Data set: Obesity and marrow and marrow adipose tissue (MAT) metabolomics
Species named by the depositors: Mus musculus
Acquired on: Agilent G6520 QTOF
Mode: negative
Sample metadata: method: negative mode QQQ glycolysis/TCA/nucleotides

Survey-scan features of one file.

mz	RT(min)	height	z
169.0	17.43	5.9e2	-
697.2	17.43	5.1e2	-
223.0	17.43	3.6e2	-
477.3	17.43	3.1e2	-
788.2	17.45	7.8e2	-
103.0	17.45	4.8e2	-
176.0	17.45	4.7e2	-
665.3	17.45	4.1e2	-
277.1	17.45	3.6e2	-
116.1	17.47	7.5e2	-
331.0	17.47	5.3e2	-
434.3	17.47	4.9e2	-
365.9	17.47	2.7e2	-
729.4	17.47	2.6e2	-
864.1	17.48	6.9e2	-
131.0	17.48	5.9e2	-
196.0	17.48	3.8e2	-
163.0	17.48	3.7e2	-
375.2	17.48	2.9e2	-
686.1	17.50	9.9e2	-
791.1	17.50	6.5e2	-
227.2	17.50	4.1e2	-
528.1	17.52	7.7e2	-
862.1	17.52	4.6e2	-
257.9	17.53	5.8e2	-
806.6	17.53	5.7e2	-
664.3	17.53	4.8e2	-
702.1	17.53	3.9e2	-
866.1	17.55	4.1e2	-
191.0	17.55	4.0e2	-
810.1	17.55	3.1e2	-
155.9	17.55	3.0e2	-
822.1	17.57	9.6e2	-
665.3	17.58	3.5e2	-
793.1	17.60	7.9e2	-
531.3	17.60	4.9e2	-
449.3	17.60	4.8e2	-
331.0	17.60	3.9e2	-
534.8	17.60	3.9e2	-
339.0	17.62	6.3e2	-
